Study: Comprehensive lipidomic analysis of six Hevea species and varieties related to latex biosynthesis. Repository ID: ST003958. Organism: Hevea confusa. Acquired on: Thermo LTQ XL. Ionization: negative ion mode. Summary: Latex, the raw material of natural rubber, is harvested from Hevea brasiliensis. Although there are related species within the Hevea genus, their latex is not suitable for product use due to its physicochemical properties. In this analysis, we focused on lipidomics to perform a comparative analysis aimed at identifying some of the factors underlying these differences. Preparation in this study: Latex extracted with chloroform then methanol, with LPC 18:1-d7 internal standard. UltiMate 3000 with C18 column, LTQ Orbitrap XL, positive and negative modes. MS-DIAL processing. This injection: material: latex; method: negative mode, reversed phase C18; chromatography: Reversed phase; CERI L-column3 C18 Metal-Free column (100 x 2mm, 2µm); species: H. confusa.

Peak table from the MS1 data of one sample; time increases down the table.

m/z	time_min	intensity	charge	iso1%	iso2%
697.5	17.80	1.2e5	1	39	10
793.5	17.80	3.3e4	1	49	-
765.5	17.80	9.8e3	1	38	-
740.6	17.80	6.7e3	-	-	-
843.4	17.80	5.3e3	-	-	-
782.5	17.80	4.4e3	-	-	-
760.5	17.80	3.5e3	-	-	-
838.4	17.80	3.0e3	-	-	-
861.6	18.00	3.8e3	-	-	-
425.1	18.00	2.3e3	-	-	-
805.2	18.18	2.6e3	-	-	-
233.2	18.19	6.3e3	-	-	-
543.1	18.19	6.0e3	-	-	-
685.4	18.24	2.6e3	-	-	-
502.1	18.27	3.3e3	-	-	-
425.1	18.27	2.2e3	-	-	-
594.2	18.30	2.8e3	-	-	-
963.6	18.36	1.1e4	1	56	-
1173.8	18.43	5.2e3	1	82	-
695.5	18.43	3.5e3	-	-	-
642.1	18.48	2.5e3	-	-	-
673.5	18.53	4.3e4	1	42	11
336.8	18.60	3.1e3	-	-	-
1238.8	18.67	2.5e4	1	62	-
1211.8	18.67	1.1e4	-	-	-
830.6	18.67	4.7e3	-	-	-
989.6	18.73	7.1e4	1	53	20
1175.8	18.73	4.2e4	1	87	-
1221.8	18.73	3.7e4	1	77	-
795.6	18.73	2.1e4	1	59	18
1006.6	18.73	1.3e4	1	51	-
979.6	18.73	1.0e4	1	59	-
1057.6	18.73	8.3e3	-	-	-
1213.8	18.73	7.0e3	-	-	-
757.4	18.80	3.0e3	-	-	-
699.5	18.87	1.4e5	1	43	11
784.5	18.87	6.0e3	-	-	-
762.5	18.87	4.9e3	-	-	-
845.4	18.87	4.7e3	-	-	-
840.4	18.87	3.8e3	-	-	-
819.4	18.87	3.2e3	-	-	-
835.5	18.87	2.9e3	-	-	-
758.5	18.87	2.8e3	-	-	-
767.5	18.94	1.4e4	1	48	-
227.6	19.01	1.5e3	-	-	-
814.6	19.13	3.4e3	-	-	-
1146.0	19.15	2.7e3	-	-	-
641.1	19.19	7.8e3	-	-	-
1122.3	19.28	3.3e3	-	-	-
637.1	19.29	3.2e3	-	-	-
233.1	19.35	5.1e3	-	-	-
687.5	19.43	2.6e3	-	-	-
336.9	19.50	4.3e3	-	-	-
991.7	19.61	7.8e4	1	55	19
1008.6	19.61	1.6e4	1	49	-
981.6	19.61	1.2e4	-	-	-
1059.6	19.61	1.0e4	-	-	-
798.6	19.81	1.1e4	1	47	-
1106.1	19.81	3.4e3	-	-	-
701.5	19.88	1.2e5	1	45	9
827.6	19.88	5.2e3	-	-	-
785.5	19.88	3.7e3	-	-	-
769.5	19.95	2.1e4	1	42	-
860.6	19.95	1.4e4	1	30	-
789.2	19.95	1.3e4	-	-	-
786.5	19.95	1.1e4	1	33	-
1017.7	19.95	1.0e4	-	-	-
764.5	19.95	8.1e3	-	-	-
759.5	19.95	5.1e3	-	-	-
837.5	19.95	3.9e3	1	55	-
821.5	19.95	3.7e3	-	-	-
425.1	19.95	3.6e3	-	-	-
543.0	20.02	4.3e3	-	-	-
501.1	20.09	9.0e3	-	-	-
249.1	20.16	1.3e4	-	-	-
233.2	20.16	5.9e3	-	-	-
517.1	20.16	3.4e3	-	-	-
1262.7	20.16	2.4e3	-	-	-
727.5	20.23	1.4e4	1	58	-
842.6	20.30	4.9e3	-	-	-
715.2	20.42	2.6e3	-	-	-
874.7	20.51	9.7e3	1	46	-
891.7	20.51	6.4e3	-	-	-
864.6	20.51	5.5e3	1	46	-
828.7	20.51	3.0e3	-	-	-
501.1	20.56	1.2e4	-	-	-
642.1	20.56	3.1e3	-	-	-
695.5	20.56	3.0e3	-	-	-
786.5	20.59	2.9e3	-	-	-
231.2	20.73	1.3e3	-	-	-
829.6	20.76	6.9e3	-	-	-
1019.7	20.79	8.4e3	1	71	-
695.5	20.79	4.8e3	-	-	-
250.1	20.79	2.3e3	-	-	-
503.1	20.87	2.7e3	-	-	-
888.7	21.13	3.7e4	1	51	19
878.6	21.13	1.9e4	1	59	-
905.7	21.13	1.8e4	1	50	-
842.7	21.13	1.4e4	1	46	-
729.5	21.13	1.1e4	1	56	-
956.7	21.13	1.1e4	-	-	-
233.2	21.33	5.2e3	-	-	-
737.6	21.40	4.2e3	-	-	-
715.2	21.40	3.5e3	-	-	-
1146.0	21.40	2.8e3	-	-	-
870.7	21.52	1.4e4	1	52	-
654.6	21.55	7.5e3	-	-	-
697.5	21.55	6.8e3	-	-	-
717.6	21.55	6.7e3	-	-	-
887.7	21.55	5.9e3	-	-	-
690.6	21.55	5.3e3	-	-	-
543.1	21.55	4.8e3	-	-	-
791.2	21.55	4.5e3	-	-	-
517.1	21.55	3.9e3	-	-	-
922.7	21.62	6.9e3	-	-	-
712.6	21.62	6.7e3	-	-	-
729.6	21.62	5.4e3	-	-	-
702.6	21.62	5.3e3	-	-	-
702.5	21.62	5.1e3	-	-	-
919.7	21.62	4.7e3	-	-	-
673.5	21.62	3.1e3	-	-	-
902.7	21.67	1.2e4	1	43	-
485.3	21.67	6.2e3	-	-	-
713.2	21.90	2.1e4	-	-	-
250.2	21.93	2.1e3	-	-	-
673.5	21.96	2.3e3	-	-	-
685.2	22.06	3.9e3	-	-	-
250.2	22.06	1.9e3	-	-	-
668.6	22.13	9.0e3	-	-	-
731.6	22.13	8.3e3	-	-	-
726.6	22.20	1.6e4	-	-	-
716.6	22.20	1.5e4	-	-	-
680.6	22.20	1.3e4	-	-	-
916.7	22.20	1.2e4	1	49	-
881.6	22.20	9.9e3	-	-	-
744.6	22.20	6.9e3	-	-	-
642.1	22.20	2.4e3	-	-	-
697.5	22.27	4.3e3	-	-	-
924.7	22.34	4.9e4	1	61	-
941.7	22.34	2.1e4	1	62	-
914.7	22.34	8.0e3	1	84	-
898.7	22.34	2.6e3	-	-	-
765.6	22.48	5.4e3	-	-	-
1222.8	22.48	3.2e3	-	-	-
249.1	22.54	1.6e4	-	-	-
1247.8	22.61	2.2e4	1	83	27
1238.8	22.61	4.7e3	-	-	-
728.6	22.68	3.0e4	1	50	-
745.6	22.68	3.0e4	1	61	-
718.6	22.68	2.9e4	1	48	-
682.6	22.68	2.7e4	1	46	-
715.2	22.68	3.1e3	-	-	-
1277.8	22.89	7.5e3	1	71	-
807.2	22.89	2.6e3	-	-	-
883.7	22.96	1.2e5	-	-	-
873.6	22.96	4.1e4	1	52	-
885.7	22.96	2.3e4	1	20	-
900.7	22.96	2.2e4	1	57	-
890.7	22.96	4.6e3	-	-	-
1053.8	23.09	2.7e4	1	65	-
1122.3	23.09	2.6e3	-	-	-
926.7	23.16	5.6e4	1	65	17
789.2	23.16	2.7e4	-	-	-
943.7	23.16	2.7e4	1	52	20
916.7	23.16	1.1e4	1	84	-
1223.8	23.23	2.0e4	1	83	-
742.7	23.23	6.9e3	-	-	-
759.6	23.23	6.7e3	-	-	-
1249.9	23.30	7.6e4	1	84	-
1239.8	23.30	1.7e4	1	76	-
1266.8	23.30	1.6e4	1	82	-
1317.8	23.30	7.9e3	-	-	-
685.2	23.30	3.3e3	-	-	-
1293.8	23.30	3.1e3	-	-	-
485.3	23.50	7.3e3	-	-	-
637.1	23.50	5.9e3	-	-	-
859.7	23.57	4.6e4	1	62	-
849.6	23.57	1.6e4	1	42	-
697.5	23.57	3.2e3	-	-	-
1029.8	23.64	1.8e4	1	58	-
1279.9	23.64	8.2e3	1	87	-
1262.7	23.64	2.0e3	-	-	-
885.7	23.71	1.6e5	1	53	16
875.7	23.71	4.1e4	1	75	-
902.7	23.71	1.8e4	-	-	-
1199.8	23.71	7.7e3	1	88	-
1055.8	23.78	4.9e4	1	64	24
1225.9	23.85	4.0e4	1	70	-
1215.8	23.85	9.1e3	1	68	-
295.0	23.85	1.9e3	-	-	-
249.1	23.92	1.4e4	-	-	-
233.2	23.92	6.6e3	-	-	-
928.7	23.98	7.1e4	1	60	17
945.7	23.98	3.0e4	1	56	-
918.7	23.98	1.4e4	-	-	-
920.7	23.98	6.8e3	-	-	-
502.1	23.98	4.9e3	-	-	-
1251.9	24.05	1.3e5	1	81	-
1268.9	24.05	2.7e4	1	73	-
1241.8	24.05	2.5e4	1	94	-
1319.9	24.05	1.5e4	1	74	-
1295.9	24.05	7.9e3	1	75	-
1303.8	24.05	5.0e3	-	-	-
543.1	24.05	4.1e3	-	-	-
729.2	24.05	2.4e3	-	-	-
1002.3	24.12	3.5e3	-	-	-
1335.8	24.12	3.5e3	1	125	-
1122.3	24.19	2.4e3	-	-	-
1262.7	24.19	2.2e3	-	-	-
1031.8	24.33	2.6e4	1	76	-
790.2	24.33	1.5e4	-	-	-
1202.9	24.40	6.0e3	-	-	-
1281.9	24.40	4.2e3	-	-	-
1003.3	24.40	1.9e3	-	-	-
1057.8	24.46	4.3e4	1	70	27
1125.8	24.46	4.0e3	-	-	-
887.7	24.53	2.1e5	1	59	17
1227.9	24.53	6.7e4	1	64	30
877.7	24.53	6.1e4	1	56	-
904.7	24.53	1.9e4	-	-	-
1217.8	24.53	1.5e4	1	67	-
1295.9	24.53	7.3e3	-	-	-
1116.8	24.53	2.7e3	-	-	-
1253.9	24.67	2.0e5	1	72	-
1270.9	24.67	4.1e4	1	85	29
1243.9	24.67	3.9e4	1	87	-
1321.9	24.67	2.1e4	1	83	-
1311.8	24.67	9.5e3	1	58	-
1328.8	24.67	5.9e3	-	-	-
638.2	24.67	3.6e3	-	-	-
1087.8	24.73	1.1e4	1	64	-
1337.8	24.73	4.6e3	1	125	-
1305.8	24.73	4.5e3	-	-	-
1279.9	24.80	1.1e4	1	68	-
1146.0	24.87	2.3e3	-	-	-
1033.8	25.01	1.3e4	1	79	-
791.2	25.01	3.9e3	-	-	-
517.1	25.01	3.5e3	-	-	-
1117.8	25.08	3.2e3	-	-	-
1229.9	25.14	3.8e4	1	69	-
1059.8	25.14	3.7e4	1	70	27
714.2	25.14	1.3e4	-	-	-
1077.3	25.14	3.0e3	-	-	-
250.1	25.14	2.0e3	-	-	-
593.2	25.21	1.4e4	-	-	-
1219.9	25.21	9.2e3	-	-	-
1255.9	25.28	1.7e5	1	77	-
1272.9	25.28	4.2e4	1	80	26
1245.9	25.28	3.9e4	1	90	-
1323.9	25.28	1.9e4	-	-	-
1063.8	25.28	7.6e3	-	-	-
1313.9	25.28	5.7e3	1	83	-
1340.9	25.28	4.4e3	-	-	-
1089.8	25.41	2.0e4	1	66	28
1281.9	25.41	1.9e4	1	71	-
915.7	25.41	1.8e4	1	69	-
1106.8	25.41	5.7e3	-	-	-
1080.8	25.41	3.5e3	-	-	-
1122.3	25.55	3.3e3	-	-	-
233.2	25.62	6.9e3	-	-	-
1036.8	25.62	3.5e3	-	-	-
485.3	25.69	6.8e3	-	-	-
1061.8	25.74	1.1e4	1	88	-
925.2	25.74	3.2e3	1	86	-
686.2	25.74	2.3e3	-	-	-
642.1	25.81	2.2e3	-	-	-
1262.7	25.88	2.2e3	-	-	-
1257.9	25.94	7.6e4	1	78	30
1274.9	25.94	2.1e4	1	87	-
1247.9	25.94	1.7e4	1	82	-
1065.8	25.94	1.1e4	1	65	-
1325.9	25.94	7.6e3	-	-	-
256.6	25.94	1.3e3	-	-	-
1091.8	26.01	3.6e4	1	71	22
1283.9	26.01	2.1e4	1	76	24
1081.8	26.01	8.2e3	1	80	-
1301.9	26.01	5.1e3	-	-	-
697.4	26.01	1.8e3	-	-	-
1108.8	26.08	9.5e3	-	-	-
249.1	26.29	1.6e4	-	-	-
594.2	26.29	5.9e3	-	-	-
641.1	26.46	5.8e3	-	-	-
1285.9	26.56	1.2e4	1	64	-
1093.8	26.63	3.1e4	1	68	23
1110.8	26.63	8.9e3	-	-	-
1083.8	26.63	6.7e3	1	83	-
1001.3	26.63	5.2e3	-	-	-
1598.1	26.69	4.6e3	1	70	-
501.1	26.76	1.1e4	-	-	-
789.2	26.90	2.7e4	-	-	-
425.1	26.90	4.9e3	-	-	-
517.1	26.95	4.1e3	-	-	-
261.9	27.02	2.7e3	-	-	-
697.3	27.02	1.8e3	-	-	-
1096.9	27.09	1.2e4	-	-	-
926.2	27.09	2.8e3	-	-	-
729.2	27.09	2.7e3	-	-	-
233.2	27.23	6.5e3	-	-	-
715.2	27.23	5.0e3	-	-	-
594.2	27.30	6.0e3	-	-	-
685.2	27.30	5.0e3	-	-	-
1514.1	27.42	1.2e4	1	79	-
1489.1	27.42	4.3e3	-	-	-
1505.1	27.42	3.6e3	-	-	-
485.3	27.55	9.9e3	-	-	-
501.1	27.55	9.8e3	-	-	-
1321.0	27.55	6.4e3	-	-	-
250.1	27.55	3.1e3	-	-	-
1507.1	27.69	8.5e3	1	80	-
1490.1	27.69	6.4e3	-	-	-
1516.1	27.76	1.2e4	1	117	-
1533.1	27.76	7.8e3	1	73	-
1506.1	27.76	4.6e3	-	-	-
711.2	27.76	2.2e3	-	-	-
233.2	27.83	7.7e3	-	-	-
686.2	27.83	2.7e3	-	-	-
219.8	27.83	2.3e3	-	-	-
1492.1	27.97	6.8e3	1	83	-
1518.1	28.04	1.6e4	1	97	-
1509.1	28.04	8.8e3	1	73	-
1536.1	28.04	5.7e3	-	-	-
485.3	28.11	1.1e4	1	33	-
261.9	28.11	2.2e3	-	-	-
926.2	28.17	2.9e3	-	-	-
1520.1	28.24	1.2e4	1	100	-
1511.1	28.24	7.3e3	1	47	-
1537.1	28.24	5.5e3	-	-	-
806.2	28.31	1.2e4	-	-	-
1064.3	28.31	3.2e3	-	-	-
501.1	28.38	9.9e3	-	-	-
517.1	28.38	3.0e3	-	-	-
1539.1	28.45	3.4e3	-	-	-
426.1	28.45	2.3e3	-	-	-
789.2	28.52	3.4e4	-	-	-
1522.2	28.52	6.5e3	1	101	-
807.2	28.52	4.6e3	-	-	-
250.2	28.52	2.6e3	-	-	-
580.9	28.59	2.3e3	-	-	-
631.0	28.59	2.2e3	-	-	-
791.2	28.65	5.4e3	-	-	-
852.2	28.65	4.1e3	-	-	-
594.2	28.86	7.3e3	-	-	-
1146.0	28.86	2.5e3	-	-	-
880.4	28.86	2.1e3	-	-	-
685.2	28.93	5.8e3	1	50	-
305.1	28.93	2.2e3	-	-	-
485.3	29.00	1.3e4	1	41	-
883.2	29.00	4.3e3	-	-	-
944.2	29.00	3.7e3	-	-	-
790.2	29.07	2.0e4	-	-	-
882.2	29.21	1.3e4	-	-	-
531.0	29.21	3.4e3	-	-	-
503.1	29.21	2.5e3	-	-	-
713.2	29.28	3.8e4	-	-	-
789.2	29.28	3.5e4	-	-	-
593.2	29.28	1.7e4	-	-	-
1078.3	29.28	5.6e3	-	-	-
517.1	29.35	4.3e3	-	-	-
1093.3	29.35	2.8e3	-	-	-
926.2	29.42	5.7e3	-	-	-
697.2	29.49	2.4e3	-	-	-
729.2	29.49	2.4e3	-	-	-
425.1	29.56	5.9e3	-	-	-
481.0	29.56	2.6e3	-	-	-
881.2	29.63	2.0e4	-	-	-
805.2	29.63	1.9e4	-	-	-
714.2	29.63	1.9e4	-	-	-
1002.3	29.68	9.3e3	1	38	-
1077.3	29.68	6.3e3	-	-	-
1064.3	29.68	2.8e3	-	-	-
1129.3	29.81	7.8e3	-	-	-
852.2	29.88	3.4e3	-	-	-
503.1	30.02	2.7e3	-	-	-
249.1	30.09	1.7e4	-	-	-
263.9	30.09	2.5e3	-	-	-
485.3	30.15	1.3e4	-	-	-
715.2	30.15	5.0e3	-	-	-
1001.3	30.29	1.1e4	-	-	-
581.0	30.36	2.8e3	-	-	-
481.0	30.36	2.2e3	-	-	-
227.0	30.36	2.0e3	-	-	-
925.2	30.43	7.1e3	-	-	-
261.9	30.43	3.6e3	-	-	-
637.1	30.50	7.4e3	-	-	-
1093.3	30.64	2.4e3	-	-	-
638.2	30.71	3.6e3	-	-	-
501.1	30.84	1.1e4	-	-	-
249.1	30.98	1.2e4	1	25	-
1077.3	30.98	3.3e3	-	-	-
233.2	31.15	6.4e3	-	-	-
316.9	31.15	4.2e3	-	-	-
502.1	31.21	4.8e3	-	-	-
229.9	31.21	3.4e3	-	-	-
384.9	31.21	2.7e3	-	-	-
1146.0	31.25	2.1e3	-	-	-
425.1	31.27	2.5e3	-	-	-
205.7	31.28	1.3e3	-	-	-
229.9	31.34	4.2e3	-	-	-
250.2	31.35	3.4e3	-	-	-
1146.0	31.35	3.0e3	-	-	-
